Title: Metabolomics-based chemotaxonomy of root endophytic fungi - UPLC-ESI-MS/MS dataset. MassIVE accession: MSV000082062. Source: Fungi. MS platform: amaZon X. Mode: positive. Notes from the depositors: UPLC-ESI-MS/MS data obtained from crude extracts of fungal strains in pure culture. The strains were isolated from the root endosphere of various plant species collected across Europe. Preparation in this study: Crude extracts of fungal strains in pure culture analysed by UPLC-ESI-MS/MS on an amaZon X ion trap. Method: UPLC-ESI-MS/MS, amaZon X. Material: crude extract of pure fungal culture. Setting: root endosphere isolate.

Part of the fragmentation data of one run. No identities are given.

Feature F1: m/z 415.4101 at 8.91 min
# + [0-10%]
127.0126, 246.9933, 151.1010, 398.1945, 259.0318, 296.0481, 145.0284, 117.1140
# ++ [10-30%]
133.0626, 397.1199, 277.0328, 120.0634, 279.0803
# +++ [30-70%]
295.0274
# ++++ [70-100%]
119.0731

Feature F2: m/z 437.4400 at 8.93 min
# + [0-10%]
283.1987, 279.0897, 421.2578, 407.1799, 366.1978, 417.1204, 243.0222, 345.1256, 277.0738, 418.1735, 265.0858, 365.1174, 310.7102, 401.2452, 304.9176, 420.2466, 371.3281
# ++ [10-30%]
161.1256, 267.0771, 304.0477
# +++ [30-70%]
419.1676
# ++++ [70-100%]
303.0501

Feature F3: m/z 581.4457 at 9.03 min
# + [0-10%]
483.0736, 425.1706, 414.1469, 193.0655, 195.0121, 274.1548, 546.1575, 371.1426, 484.1201
# ++ [10-30%]
564.1307, 305.0975, 375.1864, 395.1798, 292.0721, 545.1285, 442.1286, 255.1363
# +++ [30-70%]
273.0998, 413.1609, 441.1134
# ++++ [70-100%]
291.0684, 563.1418

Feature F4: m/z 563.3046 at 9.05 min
# + [0-10%]
353.1284, 475.0956, 505.2274, 543.9709, 493.1053, 249.0944, 546.8751, 435.0853, 544.1917, 543.2799
# ++ [10-30%]
371.2156, 491.1234, 423.1042, 503.1856, 465.0690, 504.1205, 273.0978, 546.1403, 521.2288
# +++ [30-70%]
545.1326, 520.1923
# ++++ [70-100%]
519.2147

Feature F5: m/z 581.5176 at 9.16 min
# + [0-10%]
562.0159, 369.1958, 193.0241, 423.1147
# ++ [10-30%]
564.1244, 305.1077, 395.1423, 483.0569, 425.1566, 349.1479, 442.1256, 546.2230, 545.1216, 414.2047, 376.1359, 292.0476
# +++ [30-70%]
375.1565, 413.1499, 441.1146, 273.0829
# ++++ [70-100%]
291.0752, 563.1348

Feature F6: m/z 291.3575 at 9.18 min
# + [0-10%]
227.0741, 151.0601, 221.0423, 273.9901, 169.0384, 247.0704, 189.0232, 229.1441, 162.9873, 249.0133, 198.9787, 202.9290
# ++ [10-30%]
213.0462, 166.9949, 230.9942, 205.0110, 245.0936, 255.0652
# +++ [30-70%]
193.0186, 123.0741, 194.9526
# ++++ [70-100%]
273.0576

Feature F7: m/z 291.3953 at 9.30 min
# + [0-10%]
231.0601, 245.0393, 205.0325, 274.0367, 203.1329, 169.0159, 247.1041, 150.9756, 229.0623, 271.1438, 249.0604, 177.0246, 181.0175
# ++ [10-30%]
213.0109, 227.0482, 167.0267, 221.0162, 254.9869
# +++ [30-70%]
193.0241, 123.0629, 194.9468
# ++++ [70-100%]
273.0647

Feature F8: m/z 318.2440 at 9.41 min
# + [0-10%]
301.9761, 205.0113, 286.1137, 236.9284, 281.1580, 310.7405, 271.0292, 186.1780, 275.1717, 102.0796, 255.1719, 218.9376, 272.1493
# ++ [10-30%]
301.0156, 283.1850, 271.3004, 109.0694, 265.0740
# +++ [30-70%]
282.1864, 299.1472, 298.2165
# ++++ [70-100%]
300.2425

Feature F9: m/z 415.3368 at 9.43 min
# + [0-10%]
395.1385, 357.9230, 120.0381, 398.2509, 253.1199, 396.3787, 157.0444, 376.9505, 127.0135, 254.1924, 379.2564, 356.2339, 405.1107, 253.3000, 304.6780, 246.9600
# ++ [10-30%]
133.0460, 397.1081, 277.0498
# +++ [30-70%]
271.1397, 294.9951
# ++++ [70-100%]
119.0861

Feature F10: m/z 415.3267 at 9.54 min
# + [0-10%]
120.1117, 127.0782, 258.9960, 151.0834, 398.2021, 395.2586, 396.2244, 370.1168, 117.0567, 311.2104, 278.0294, 404.4015, 271.1084, 407.6614, 356.1115
# ++ [10-30%]
133.0299, 397.1649, 247.0259, 277.0847, 279.0362
# +++ [30-70%]
295.0566
# ++++ [70-100%]
119.0917

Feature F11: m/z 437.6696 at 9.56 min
# + [0-10%]
281.0464, 419.1672, 161.0634, 420.2550, 393.2552, 237.1022, 403.2298, 229.1269, 419.3327, 277.0988, 421.9836, 259.0731, 173.0595, 409.2587, 419.8601, 325.1680, 299.0607, 319.1580, 400.2951
# ++ [10-30%]
421.2553, 304.0771
# ++++ [70-100%]
303.0856

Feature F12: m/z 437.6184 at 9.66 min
# ++ [10-30%]
400.3076, 270.9827, 379.2336, 392.0305, 283.0901, 293.1705, 401.0740, 186.9947, 221.1200, 393.2834, 349.1224, 263.0720, 297.0919, 415.4674, 179.0627, 227.0717, 281.1037
# +++ [30-70%]
421.2299, 420.2091, 303.1256, 275.1781
# ++++ [70-100%]
419.2307
